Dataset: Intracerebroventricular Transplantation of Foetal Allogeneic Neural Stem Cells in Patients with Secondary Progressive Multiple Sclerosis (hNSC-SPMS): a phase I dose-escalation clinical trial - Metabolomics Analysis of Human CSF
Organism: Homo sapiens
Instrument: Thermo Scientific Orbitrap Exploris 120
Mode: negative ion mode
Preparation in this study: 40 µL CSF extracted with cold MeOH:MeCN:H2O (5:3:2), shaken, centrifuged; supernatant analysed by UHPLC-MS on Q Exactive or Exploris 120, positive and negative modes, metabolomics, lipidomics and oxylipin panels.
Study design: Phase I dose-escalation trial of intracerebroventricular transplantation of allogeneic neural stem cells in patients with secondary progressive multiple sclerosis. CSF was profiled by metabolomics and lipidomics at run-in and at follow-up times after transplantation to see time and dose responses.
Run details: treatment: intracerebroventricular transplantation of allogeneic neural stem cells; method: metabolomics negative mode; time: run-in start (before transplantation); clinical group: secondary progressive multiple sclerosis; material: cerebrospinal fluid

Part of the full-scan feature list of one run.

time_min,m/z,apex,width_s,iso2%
0.05,120.0316,1.5e5,3,-
0.11,115.0513,1.1e5,14,-
0.11,93.0207,8.5e4,4,-
0.11,109.0408,6.5e4,4,-
0.12,120.0316,1.7e5,4,-
0.19,115.0401,1.1e5,24,-
0.19,93.0207,7.8e4,2,-
0.24,93.0207,8.9e4,2,-
0.24,109.0408,6.4e4,9,-
0.26,93.0207,9.1e4,4,-
0.28,115.0765,1.0e5,8,-
0.31,115.0765,9.0e4,2,-
0.32,126.9051,1.0e5,6,-
0.33,94.9806,1.4e5,18,-
0.35,116.9725,1.4e5,29,-
0.35,115.0513,1.1e5,10,-
0.42,157.1234,1.0e5,11,-
0.42,93.0207,9.7e4,9,-
0.43,124.0404,6.5e4,14,-
0.44,109.0408,6.5e4,20,-
0.45,87.0088,1.1e5,19,-
0.46,87.0452,8.1e4,29,-
0.53,126.9051,8.8e4,7,-
0.53,68.0142,1.5e5,20,-
0.53,97.0407,8.5e4,11,-
0.55,325.0654,1.5e5,3,-
0.55,216.8538,1.7e5,2,-
0.56,244.9395,6.8e5,1,-
0.56,200.9497,3.1e5,1,-
0.56,403.0087,2.3e5,2,-
0.56,156.9599,2.0e5,1,-
0.56,432.1261,6.5e4,5,-
0.56,98.9559,3.9e5,1,-
0.56,304.0868,2.8e5,5,-
0.56,87.0087,2.2e5,2,-
0.56,254.9493,1.6e5,3,-
0.56,215.5594,1.2e5,3,-
0.56,118.9421,1.1e5,3,-
0.56,294.9934,1.0e5,5,-
0.56,329.9405,9.7e4,3,-
0.57,401.0508,4.1e5,3,-
0.57,185.9549,1.4e5,2,-
0.57,178.9507,1.0e5,2,-
0.57,182.9602,6.5e4,2,-
0.57,184.9548,1.2e6,2,3
0.57,435.0451,3.6e5,5,-
0.57,213.0017,3.2e5,3,-
0.57,115.0513,1.2e5,7,-
0.57,405.0286,1.1e5,2,-
0.57,140.9649,9.9e4,2,-
0.57,197.8854,7.7e4,2,-
0.57,291.9446,6.9e4,2,-
0.57,272.9345,6.5e4,2,-
0.58,290.9450,7.5e5,2,-
0.58,196.8853,6.2e5,2,-
0.58,203.9474,4.2e5,3,-
0.58,310.9692,3.8e5,3,-
0.58,326.9341,1.7e5,3,-
0.58,274.9722,1.3e5,2,-
0.58,157.1234,1.3e5,7,-
0.58,353.8991,1.1e5,2,-
0.58,98.9644,1.1e5,5,-
0.58,171.1027,1.1e5,18,-
0.58,240.8958,8.4e4,2,-
0.58,256.9396,8.0e4,2,-
0.58,447.9587,7.3e4,2,-
0.58,443.8721,6.5e4,2,-
0.58,220.9217,6.4e4,2,-
0.58,288.9875,1.2e6,3,4
0.58,254.9817,3.5e5,4,-
0.58,87.0087,3.3e5,2,-
0.58,438.9665,3.0e5,2,-
0.58,273.0103,2.4e5,3,23
0.58,247.9372,2.3e5,2,-
0.58,345.9046,2.2e5,2,-
0.58,293.9429,2.0e5,3,-
0.58,328.9426,1.8e5,2,-
0.58,439.9637,1.4e5,2,-
0.58,86.0248,1.3e5,18,-
0.58,115.0401,1.2e5,4,-
0.58,440.9616,1.1e5,2,-
0.58,115.0765,1.1e5,17,-
0.58,168.9993,1.0e5,4,-
0.58,157.0871,9.6e4,19,-
0.58,259.8393,8.9e4,1,-
0.58,420.9938,8.5e4,2,-
0.58,247.4382,7.6e4,2,-
0.58,250.9324,7.6e4,2,-
0.58,178.9632,7.5e4,2,-
0.58,330.9381,6.9e4,2,-
0.58,276.8422,6.7e4,2,-
0.59,202.9496,7.4e5,2,46
0.59,344.9067,5.8e5,2,47
0.59,292.9449,3.3e5,2,37
0.59,442.8742,1.8e5,2,-
0.59,310.9532,1.5e5,2,-
0.59,366.8886,1.3e5,2,-
0.59,97.9595,1.2e5,5,-
0.59,536.9340,1.1e5,1,-
0.59,444.8699,1.1e5,1,-
0.59,116.9492,8.7e4,2,-
0.59,425.0030,8.2e4,2,-
0.59,368.8843,7.7e4,1,-
0.59,158.9598,7.2e4,2,-
0.59,244.9979,7.0e4,2,-
0.59,161.0456,6.0e5,2,-
0.59,406.9924,1.8e5,2,-
0.59,91.0220,1.2e5,2,-
0.59,348.8145,8.6e4,2,-
0.59,424.9016,7.6e4,2,-
0.60,136.8917,1.1e6,2,-
0.60,216.9094,5.3e5,4,-
0.60,135.8948,3.9e5,3,-
0.60,248.9784,2.5e5,2,-
0.60,196.9232,2.0e5,2,-
0.60,132.9002,1.9e5,3,-
0.60,176.9812,7.1e4,2,-
0.60,140.9665,6.7e4,3,-
0.60,98.9559,6.4e5,3,-
0.60,188.8564,3.4e5,2,-
0.60,264.9433,2.8e5,3,-
0.60,285.9111,2.6e5,4,-
0.60,133.0142,2.5e5,1,-
0.60,192.9584,1.7e5,1,-
0.60,137.8919,1.5e5,2,-
0.60,189.8542,1.4e5,1,-
0.60,242.0669,1.0e5,5,-
0.60,266.9404,9.7e4,3,-
0.60,336.8589,7.2e4,3,-
0.60,285.0729,9.8e5,5,-
0.60,161.0456,8.5e5,3,-
0.60,85.0294,5.5e5,4,-
0.60,237.0074,3.7e5,4,-
0.60,260.0776,3.4e5,5,-
0.60,210.0286,2.1e5,4,-
0.60,179.9030,1.9e5,4,-
0.60,189.0041,1.5e5,3,-
0.60,188.0564,1.5e5,3,-
0.60,268.8512,1.3e5,2,-
0.60,154.9987,1.3e5,3,-
0.60,482.1609,9.6e4,2,-
0.60,304.9410,8.2e4,2,-
0.60,154.9062,8.2e4,3,-
0.60,116.9725,7.1e4,2,-
0.61,202.0722,7.0e5,4,-
0.61,174.0409,4.9e5,2,-
0.61,132.9368,3.0e5,2,-
0.61,156.9159,2.1e5,2,-
0.61,180.9004,2.0e5,3,-
0.61,117.0194,2.0e5,6,-
0.61,158.9392,1.3e5,2,-
0.61,220.9157,9.9e4,4,-
0.61,207.0146,9.6e4,2,-
0.61,252.0183,7.9e4,1,-
0.61,146.0347,7.3e4,13,-
0.61,270.8481,7.2e4,1,-
0.61,201.0709,6.8e4,1,-
0.61,192.8798,6.5e4,2,-
0.61,283.9141,6.8e5,4,-
0.61,154.9188,5.8e5,2,-
0.61,133.0143,4.1e5,2,-
0.61,209.0303,3.5e5,4,-
0.61,206.8605,3.2e5,2,-
0.61,208.8574,2.3e5,3,-
0.61,128.0353,2.0e5,2,-
0.61,248.0235,1.9e5,2,-
0.61,302.0994,1.4e5,2,-
0.61,293.0450,1.4e5,4,-
0.61,330.8419,1.3e5,3,-
0.61,575.1056,9.8e4,3,-
0.61,436.0482,9.5e4,2,-
0.61,152.9959,8.2e4,3,-
0.61,80.0016,7.0e4,6,-
0.61,355.0883,6.5e4,3,-
0.62,164.8378,9.0e5,2,-
0.62,205.0353,4.0e5,3,-
0.62,498.0928,2.9e5,4,-
0.62,163.0249,2.3e5,2,-
0.62,145.0143,2.1e5,3,-
0.62,481.6596,2.1e5,4,-
0.62,259.0225,2.0e5,3,-
0.62,558.1675,2.0e5,3,-
0.62,180.9025,1.7e5,4,-
0.62,275.1250,1.2e5,2,-
0.62,599.1943,1.1e5,5,-
0.62,266.9018,1.0e5,3,-
0.62,99.0088,9.4e4,3,-
0.62,236.0677,7.7e4,2,-
0.62,354.8757,7.5e4,2,-
0.62,294.7088,6.7e4,2,-
0.62,149.0096,6.5e4,16,-
0.62,87.0087,1.4e6,2,-
0.62,274.1045,1.1e6,3,-
0.62,147.0299,7.4e5,3,-
0.62,178.9051,4.5e5,4,-
0.62,88.9880,3.3e5,3,-
0.62,286.9088,3.3e5,4,-
0.62,241.0119,2.6e5,3,-
0.62,197.9731,2.2e5,2,-
0.62,169.8316,2.0e5,3,-
0.62,130.9986,1.9e5,3,-
0.62,146.0459,1.7e5,4,-
0.62,167.0447,1.7e5,2,-
0.62,217.0161,1.4e5,3,-
0.62,230.0670,1.4e5,4,-
0.62,153.8687,1.4e5,3,-
0.62,208.9858,1.4e5,3,-
0.62,103.0037,1.3e5,3,-
0.62,231.0987,1.3e5,2,-
0.62,874.0068,1.3e5,2,-
0.62,290.0881,1.3e5,3,-
0.62,93.0207,1.2e5,11,-
0.62,189.0404,1.2e5,2,-
0.62,78.9591,1.2e5,4,-
0.62,464.9860,1.1e5,2,-
0.62,242.9912,9.1e4,2,-
0.62,307.1147,8.6e4,3,-
0.62,326.0649,7.6e4,2,-
0.62,84.0091,6.5e4,3,-
0.63,167.8344,1.3e6,2,-
0.63,267.0722,4.1e5,3,-
0.63,309.1021,2.9e5,3,-
0.63,193.0352,2.8e5,3,-
0.63,695.3332,2.5e5,2,-
0.63,647.1273,2.4e5,3,26
0.63,197.8079,2.4e5,3,-
0.63,195.8109,1.8e5,3,-
0.63,196.0544,1.7e5,2,-
0.63,199.8050,1.6e5,3,-
0.63,497.6588,1.4e5,2,-
0.63,125.9464,1.3e5,2,-
0.63,98.9668,1.3e5,3,-
0.63,301.9826,1.0e5,2,-
0.63,721.1467,9.0e4,2,-
0.63,874.6732,7.2e4,2,-
0.63,288.7784,1.3e5,3,-
0.63,642.3294,1.3e5,2,-
0.63,427.6539,1.2e5,1,-
0.63,785.6679,1.2e5,2,-
0.63,393.2777,1.2e5,3,-
0.63,719.1490,1.1e5,3,-
0.63,250.9760,9.5e4,2,-
0.63,177.0406,7.0e4,3,-
0.64,171.0064,1.1e6,3,-
0.64,148.8638,3.7e5,2,-
0.64,333.0593,2.5e5,3,-
0.64,264.9056,2.3e5,4,-
0.64,365.2463,2.1e5,4,-
0.64,197.0222,1.9e5,3,-
0.64,254.0783,1.3e5,3,-
0.64,329.4828,1.3e5,1,-
0.64,462.9892,1.3e5,2,-
0.64,259.0129,1.2e5,3,-
0.64,731.9998,1.1e5,2,-
0.64,782.3391,1.1e5,2,-
0.64,785.0016,1.1e5,2,-
0.64,82.9719,1.0e5,3,-
0.64,425.0710,9.6e4,3,-
0.64,174.0171,7.9e4,3,-
0.64,499.0895,5.0e5,4,17
0.64,571.1117,4.9e5,5,64
0.64,838.0054,4.1e5,2,57
0.64,70.9461,3.8e5,2,-
0.64,645.1303,3.2e5,4,-
0.64,838.6717,2.6e5,2,-
0.64,836.0083,2.6e5,2,-
0.64,836.6747,2.1e5,2,-
0.64,783.6714,2.0e5,2,-
0.64,696.6640,1.5e5,3,-
0.64,123.9493,1.4e5,2,-
0.64,132.0303,1.4e5,3,-
0.64,802.6691,1.3e5,2,-
0.64,409.9858,1.1e5,2,-
0.64,517.9894,1.1e5,2,-
0.64,367.2433,8.0e4,2,-
0.64,515.9921,8.0e4,2,-
0.64,344.0752,7.8e4,3,-
0.64,605.6614,6.6e4,2,-
0.64,516.6577,6.3e4,2,-
0.65,105.0193,1.0e6,3,-
0.65,497.0928,8.3e5,4,-
0.65,140.9759,5.4e5,2,-
0.65,142.9729,5.3e5,2,-
0.65,170.8294,3.7e5,3,-
0.65,195.9760,3.4e5,3,-
0.65,72.9431,3.0e5,2,-
0.65,87.9726,2.8e5,3,-
0.65,694.6670,2.6e5,2,-
0.65,193.9789,2.5e5,2,-
0.65,296.0381,2.2e5,2,-
0.65,659.9976,1.7e5,1,-
0.65,693.3365,1.5e5,2,-
0.65,694.0021,1.5e5,2,-
0.65,328.4841,9.7e4,2,-
0.65,353.0595,8.1e4,1,-
0.65,697.9950,7.9e4,2,-
0.65,248.9658,4.4e5,1,-
0.65,89.9697,1.7e5,3,-
0.65,262.7840,1.2e6,1,-
0.65,204.8253,8.4e5,1,-
0.65,182.9472,7.6e5,2,-
0.65,154.9337,7.4e5,1,-
0.65,184.9443,6.8e5,1,-
0.65,156.9310,1.9e5,1,-
0.66,332.7508,9.2e5,1,-
0.66,156.8778,6.4e5,1,-
0.67,286.7720,1.0e6,1,-
0.67,282.7778,8.1e5,1,-
0.67,232.9835,6.7e5,1,-
0.67,192.9885,3.7e5,1,-
0.67,80.9169,5.5e5,92,-
0.67,124.9914,3.9e5,5,-
0.67,110.8990,3.3e5,1,-
0.68,189.0405,1.0e6,1,-
0.68,213.0171,1.0e6,1,-
0.68,205.0175,1.0e6,1,-
0.68,321.0179,7.2e5,1,-
0.68,128.0353,3.8e5,1,-
0.68,309.0681,1.2e6,1,-
0.68,217.0484,1.2e6,1,-
0.68,403.0001,1.2e6,8,-
0.68,431.0525,1.2e6,1,-
0.68,276.9918,1.1e6,1,-
0.68,485.0033,1.1e6,1,-
0.68,320.9713,1.1e6,1,-
0.68,772.9970,1.0e6,1,-
0.68,440.9979,1.0e6,2,-
0.68,267.0463,9.7e5,1,-
0.68,213.0493,9.2e5,1,-
0.68,473.0743,9.0e5,1,-
0.68,632.9521,8.1e5,1,-
0.68,523.0011,7.5e5,1,-
0.68,692.9899,7.0e5,1,-
0.68,200.0540,6.2e5,1,-
0.68,320.9971,6.1e5,9,-
0.68,484.9773,4.5e5,1,-
0.69,177.0404,1.4e6,1,-
0.69,325.1253,1.3e6,1,-
0.69,797.0415,1.1e6,1,-
0.69,391.0711,1.1e6,1,-
0.69,403.0835,9.5e5,1,-
0.69,118.0510,7.6e5,1,-
0.69,159.0299,7.2e5,1,-
0.69,125.0245,4.6e5,1,-
0.69,194.9887,4.3e5,2,-
0.69,83.0251,3.8e5,1,-
0.69,187.0378,3.7e5,1,-
0.69,903.0056,3.6e5,1,-
0.69,731.0335,3.1e5,4,-
0.69,98.0247,3.0e5,2,-
0.69,673.0278,2.4e5,3,-
0.69,183.0274,2.1e5,2,-
0.69,738.9998,9.9e5,8,-
0.69,130.0622,9.5e5,1,-
0.69,724.9841,7.1e5,3,-
0.69,821.0026,6.4e5,4,-
0.69,121.0507,5.6e5,1,-
0.69,235.0200,5.3e5,1,-
0.69,249.0469,3.8e5,3,-
0.69,806.9869,3.3e5,3,-
0.69,589.0711,2.8e5,1,-
0.69,495.0560,2.5e5,1,-
0.69,643.9844,1.8e5,2,-
0.69,154.0622,9.8e5,2,-
0.69,413.0531,3.8e5,2,-
0.69,317.0231,2.7e5,1,-
0.69,658.9554,1.5e5,1,-
0.70,199.0588,1.1e6,1,-
0.70,297.1192,6.7e5,1,-
0.70,327.0050,1.6e5,1,-
0.70,337.0154,1.3e6,1,-
0.70,191.0197,1.3e6,1,-
0.70,151.0262,9.6e5,1,-
0.70,241.0120,8.5e5,1,-
0.70,219.0146,8.3e5,1,-
0.70,245.0642,5.9e5,1,-
0.70,83.0139,5.7e5,1,-
0.70,73.0295,5.3e5,2,-
0.70,184.0591,3.7e5,1,-
0.70,546.9626,3.5e5,2,-
0.70,165.0768,3.3e5,1,-
0.70,628.9659,3.1e5,3,-
0.70,480.9906,2.6e5,3,-
0.70,147.0299,2.0e5,2,-
0.70,586.9551,1.5e5,2,-
0.71,353.0725,8.5e5,1,-
0.71,194.9911,6.0e5,1,-
0.71,682.9742,5.1e5,6,-
0.71,398.9875,3.7e5,3,-
0.71,740.9789,2.9e5,3,-
0.71,658.9761,2.3e5,5,-
0.71,452.9958,2.1e5,2,-
0.71,654.9621,1.7e5,3,-
0.71,236.0653,1.7e5,2,-
0.71,695.9637,1.6e5,2,-
0.71,591.0250,1.2e6,7,-
0.71,164.0717,1.0e6,2,-
0.71,642.9810,8.8e5,6,-
0.71,600.9708,8.7e5,5,-
0.71,518.9674,7.7e5,8,-
